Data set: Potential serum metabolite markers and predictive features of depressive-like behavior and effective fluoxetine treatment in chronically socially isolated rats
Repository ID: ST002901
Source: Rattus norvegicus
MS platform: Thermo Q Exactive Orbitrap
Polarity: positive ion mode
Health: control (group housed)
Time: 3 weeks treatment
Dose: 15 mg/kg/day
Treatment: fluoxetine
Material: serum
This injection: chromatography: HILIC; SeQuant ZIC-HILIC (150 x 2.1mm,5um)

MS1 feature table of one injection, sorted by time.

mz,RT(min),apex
861.5449,7.23,8.3e4
862.5467,7.23,7.6e4
98.0961,7.23,3.6e4
105.0446,7.23,3.1e4
266.1380,7.29,7.8e5
99.0803,7.29,5.5e5
294.0994,7.29,1.3e5
192.0685,7.29,1.2e5
244.1537,7.34,1.5e6
280.1536,7.34,8.5e5
110.0198,7.34,7.2e5
318.1241,7.34,4.3e5
328.2108,7.34,3.2e5
261.1226,7.34,3.1e5
218.0841,7.34,2.8e5
170.0808,7.34,2.2e5
152.0373,7.34,1.4e5
883.5299,7.34,1.4e5
172.1327,7.34,1.3e5
70.0651,7.34,1.2e5
771.5671,7.34,9.3e4
92.0366,7.34,3.5e4
224.0946,7.40,1.2e6
267.1444,7.40,8.2e5
364.1380,7.40,4.0e5
174.1122,7.40,3.6e5
186.1485,7.40,3.4e5
128.1067,7.40,2.3e5
360.2734,7.40,2.1e5
164.0702,7.40,1.5e5
109.5213,7.40,1.5e5
100.0785,7.40,4.6e4
166.0529,7.45,1.4e6
84.0806,7.45,1.4e6
232.1660,7.45,1.3e6
118.1223,7.45,8.8e5
232.1636,7.45,7.9e5
316.2108,7.45,6.5e5
144.1016,7.45,4.5e5
302.1951,7.45,2.3e5
232.1729,7.45,2.0e5
174.1485,7.45,1.6e5
85.0669,7.45,1.5e5
152.0471,7.45,1.2e5
175.0861,7.45,9.8e4
152.0702,7.45,9.6e4
300.1798,7.45,9.5e4
138.0911,7.45,7.7e4
205.0168,7.45,6.2e4
158.0961,7.45,4.8e4
172.9560,7.45,4.8e4
201.9907,7.45,4.7e4
288.1795,7.45,4.1e4
326.3774,7.45,3.7e4
100.0391,7.45,3.3e4
812.5412,7.51,1.0e6
233.1515,7.51,7.8e5
414.9775,7.51,7.5e5
335.0209,7.51,7.2e5
173.0806,7.51,5.3e5
85.0279,7.51,5.1e5
134.1172,7.51,2.6e5
255.0646,7.51,2.5e5
174.0950,7.51,2.4e5
432.0042,7.51,2.2e5
194.1171,7.51,2.2e5
366.3354,7.51,1.8e5
122.0961,7.51,1.8e5
370.3668,7.51,1.6e5
125.0707,7.51,1.6e5
71.0484,7.51,1.6e5
153.1018,7.51,1.4e5
514.3618,7.51,1.4e5
284.3303,7.51,1.4e5
126.0217,7.51,1.1e5
343.3388,7.51,1.0e5
258.1340,7.51,9.4e4
254.1365,7.51,8.6e4
256.2991,7.51,7.6e4
131.1622,7.51,5.4e4
136.0754,7.51,5.1e4
109.0758,7.51,5.1e4
153.9930,7.51,4.8e4
76.0393,7.51,4.4e4
152.1069,7.51,4.0e4
199.1801,7.51,3.4e4
93.0446,7.51,3.4e4
83.1090,7.51,3.2e4
112.0178,7.51,2.6e4
319.1642,7.56,1.5e6
229.1178,7.56,1.1e6
431.0961,7.56,7.8e5
99.0915,7.56,5.1e5
476.2760,7.56,4.3e5
459.2494,7.56,4.1e5
88.0755,7.56,3.4e5
114.0911,7.56,2.9e5
156.0652,7.56,2.8e5
441.2389,7.56,1.0e5
151.0962,7.56,7.1e4
141.9830,7.56,6.9e4
170.1172,7.56,6.6e4
154.0860,7.56,6.6e4
100.0720,7.56,5.2e4
115.0751,7.56,4.6e4
152.0495,7.56,4.0e4
307.1199,7.62,4.7e5
332.2427,7.62,3.1e5
183.1125,7.62,2.5e5
184.1328,7.62,2.5e5
190.1433,7.62,2.3e5
413.1403,7.62,1.8e5
210.1120,7.62,9.2e4
226.1069,7.62,8.7e4
110.0198,7.67,8.7e5
146.0598,7.67,5.2e5
200.1277,7.67,4.0e5
138.0544,7.67,2.0e5
83.0515,7.67,1.8e5
330.2264,7.67,1.8e5
220.0996,7.67,9.4e4
179.1175,7.67,6.3e4
260.1122,7.67,5.7e4
124.0867,7.67,5.1e4
85.0395,7.67,4.8e4
111.0915,7.67,4.8e4
204.0862,7.72,1.6e6
74.0963,7.72,1.5e6
222.0967,7.72,1.0e6
186.0757,7.72,9.0e5
123.0550,7.72,7.4e5
88.0391,7.72,6.4e5
311.1592,7.72,5.9e5
130.1588,7.72,5.4e5
256.1172,7.72,5.3e5
128.0703,7.72,5.1e5
144.0652,7.72,4.9e5
156.1016,7.72,3.5e5
264.1257,7.72,3.2e5
204.0684,7.72,2.5e5
168.0651,7.72,2.4e5
435.2492,7.72,2.3e5
94.0650,7.72,2.2e5
195.1224,7.72,1.9e5
257.9316,7.72,1.8e5
259.9296,7.72,1.7e5
142.0860,7.72,1.6e5
417.2386,7.72,1.4e5
180.1015,7.72,1.3e5
216.9051,7.72,1.2e5
180.0651,7.72,1.2e5
127.0863,7.72,1.1e5
390.3353,7.72,8.8e4
181.0969,7.72,8.7e4
218.9032,7.72,8.4e4
362.2163,7.72,8.4e4
393.2385,7.72,7.3e4
339.1360,7.72,7.3e4
97.0758,7.72,6.3e4
169.0967,7.72,6.3e4
112.0754,7.72,6.1e4
96.0441,7.72,6.1e4
165.1019,7.72,5.7e4
120.0653,7.72,4.4e4
430.3752,7.72,4.2e4
167.0448,7.72,3.4e4
152.0258,7.72,2.7e4
73.0759,7.78,4.4e5
130.1224,7.78,3.0e5
141.1019,7.78,3.0e5
141.1131,7.78,1.9e5
162.0757,7.78,7.2e4
60.0557,7.78,7.1e4
391.2833,7.78,3.9e4
231.1696,7.83,1.7e6
367.1488,7.83,1.4e6
130.0860,7.83,6.9e5
261.1226,7.83,6.7e5
188.1276,7.83,5.8e5
158.1172,7.83,3.2e5
123.0852,7.83,2.5e5
88.0866,7.83,1.3e5
230.1378,7.83,1.1e5
85.0279,7.89,1.6e6
371.3255,7.89,6.7e5
304.2107,7.89,5.9e5
102.1275,7.89,4.3e5
263.0949,7.89,4.1e5
143.1176,7.89,3.3e5
361.2723,7.89,2.3e5
83.0517,7.89,2.1e5
171.1488,7.89,2.0e5
83.0398,7.89,1.4e5
131.5333,7.89,1.3e5
83.0493,7.89,9.2e4
80.0495,7.89,8.5e4
180.9893,7.89,8.5e4
111.0200,7.89,7.5e4
133.0315,7.89,7.5e4
75.0996,7.89,7.1e4
223.9876,7.89,6.4e4
159.1237,7.89,4.8e4
157.0056,7.89,4.6e4
219.1359,7.94,1.6e6
186.0579,7.94,1.6e6
144.1015,7.94,1.5e6
84.0572,7.94,1.4e6
182.9847,7.94,1.3e6
526.2913,7.94,1.1e6
341.3038,7.94,9.9e5
159.0647,7.94,8.5e5
112.0866,7.94,5.5e5
528.3070,7.94,5.0e5
138.9950,7.94,4.3e5
337.2726,7.94,4.0e5
67.0417,7.94,3.6e5
211.1439,7.94,3.2e5
100.1111,7.94,2.9e5
126.0546,7.94,2.9e5
159.1123,7.94,2.5e5
566.4350,7.94,2.2e5
161.1298,7.94,2.2e5
197.0006,7.94,2.1e5
139.9875,7.94,2.0e5
83.0682,7.94,2.0e5
181.9879,7.94,1.8e5
110.5215,7.94,1.4e5
184.9850,7.94,1.3e5
240.1211,7.94,1.2e5
124.0391,7.94,1.2e5
81.0467,7.94,8.7e4
162.1120,7.94,8.7e4
61.0479,7.94,7.8e4
137.9981,7.94,6.0e4
168.1226,7.94,4.1e4
103.9550,7.94,3.7e4
343.2943,8.00,1.4e6
211.1183,8.00,1.2e6
313.2724,8.00,7.8e5
267.1694,8.00,7.4e5
506.3226,8.00,3.8e5
240.2309,8.00,3.7e5
101.0707,8.00,3.7e5
196.0965,8.00,3.4e5
508.3385,8.00,3.2e5
496.3382,8.00,3.1e5
339.2882,8.00,1.7e5
157.1332,8.00,1.7e5
288.1795,8.00,1.5e5
129.1383,8.00,1.5e5
181.0139,8.00,1.2e5
196.0162,8.00,1.1e5
79.0415,8.00,6.6e4
186.9808,8.00,6.5e4
208.1326,8.00,6.0e4
156.0717,8.00,5.7e4
124.0998,8.00,5.1e4
134.0596,8.00,3.5e4
468.3072,8.05,1.5e6
618.3595,8.05,5.7e5
328.2109,8.05,5.3e5
638.3279,8.05,4.7e5
603.2912,8.05,3.9e5
621.3006,8.05,3.6e5
171.1124,8.05,2.8e5
100.1118,8.05,2.7e5
110.0598,8.05,2.2e5
262.1641,8.05,2.1e5
204.1227,8.05,9.9e4
139.0863,8.05,7.1e4
109.0222,8.05,7.0e4
466.3281,8.11,1.1e6
162.0546,8.11,5.3e5
452.2758,8.11,3.7e5
174.1260,8.11,3.2e5
155.1176,8.11,2.2e5
180.0215,8.11,1.7e5
119.0894,8.11,8.6e4
874.5767,8.11,6.6e4
842.5882,8.16,1.5e6
856.5799,8.16,1.1e6
83.0650,8.16,2.7e5
224.0112,8.16,2.3e5
104.0703,8.16,1.8e5
206.0842,8.16,1.0e5
83.0810,8.16,9.8e4
83.0708,8.16,7.1e4
183.0096,8.16,5.1e4
106.0524,8.16,4.8e4
792.5880,8.22,9.8e5
818.6016,8.22,5.2e5
69.0447,8.22,2.5e5
822.5620,8.28,1.4e6
796.6178,8.28,1.3e6
850.5918,8.28,7.1e5
186.1121,8.28,1.2e5
800.6142,8.33,1.2e6
815.6320,8.33,6.6e5
207.1124,8.39,1.6e6
91.9498,8.39,4.9e5
184.0727,8.39,3.9e5
162.0578,8.39,2.2e5
83.0691,8.39,1.9e5
184.0646,8.39,1.7e5
168.0933,8.44,1.3e6
168.0895,8.44,1.3e6
748.5817,8.44,1.1e6
744.5878,8.44,9.2e5
522.2814,8.44,9.0e5
718.5722,8.44,5.7e5
104.1188,8.44,5.2e5
86.0608,8.44,3.4e5
524.2970,8.44,3.3e5
128.1070,8.44,3.1e5
525.3017,8.44,2.2e5
132.0555,8.44,1.2e5
840.5715,8.50,8.9e5
838.5558,8.50,8.7e5
143.1176,8.50,7.4e5
772.5463,8.50,6.1e5
796.5446,8.50,5.9e5
154.9898,8.50,3.9e5
820.5452,8.50,1.8e5
130.5331,8.50,1.3e5
144.1017,8.55,1.5e6
85.0282,8.55,1.5e6
205.1204,8.55,1.1e6
856.5669,8.55,1.1e6
790.5561,8.55,7.9e5
818.5861,8.55,4.4e5
126.0548,8.55,3.6e5
146.0597,8.61,1.2e6
148.1328,8.61,9.3e5
854.5512,8.61,8.4e5
828.5349,8.61,7.6e5
87.0933,8.61,6.4e5
812.5413,8.61,4.6e5
91.1067,8.61,4.0e5
870.5453,8.61,3.9e5
872.5603,8.61,3.4e5
75.0310,8.61,3.0e5
73.0273,8.61,1.3e5
342.3356,8.61,9.7e4
130.0972,8.66,1.3e6
132.0933,8.66,1.0e6
874.5769,8.66,9.6e5
132.1422,8.66,4.4e5
70.0650,8.66,2.9e5
132.0600,8.66,2.5e5
884.5964,8.66,1.4e5
84.0806,8.71,1.2e6
221.1102,8.71,7.1e5
74.0963,8.71,5.3e5
166.0414,8.71,4.8e5
846.5458,8.71,4.7e5
125.0150,8.71,4.6e5
207.0566,8.71,4.5e5
229.1542,8.71,3.0e5
96.0635,8.71,2.6e5
650.4371,8.71,1.9e5
83.0509,8.71,1.6e5
102.1275,8.71,1.6e5
85.0605,8.71,8.8e4
224.0832,8.77,5.3e5
160.1329,8.77,4.9e5
226.0801,8.77,1.8e5
209.0539,8.77,1.5e5
179.0620,8.77,1.4e5
82.0650,8.83,1.2e6
80.0493,8.83,1.0e6
783.6346,8.83,1.0e6
173.1281,8.83,6.9e5
114.0911,8.83,2.7e5
79.0415,8.83,1.8e5
729.5884,8.88,1.5e6
759.6339,8.88,7.1e5
200.1276,8.88,3.8e5
829.7122,8.88,3.3e5
220.0881,8.88,1.1e5
648.4214,8.88,1.1e5
118.0860,8.94,1.5e6
717.5880,8.94,1.3e6
606.4479,9.05,1.6e6
150.0581,9.05,1.3e6
140.0105,9.05,1.3e5
60.5926,9.10,1.6e6
536.3706,9.10,8.5e5
223.1072,9.10,2.4e5
124.9990,9.10,1.9e5
98.9840,9.10,1.4e5
85.0840,9.10,1.1e5
542.3235,9.16,6.4e5
508.3389,9.21,1.5e6
83.0575,9.21,6.9e5
71.0711,9.21,1.7e5
102.0547,9.26,1.1e6
538.4213,9.26,7.6e5
124.3339,9.26,5.0e5
478.3286,9.26,3.3e5
104.1031,9.26,2.2e5
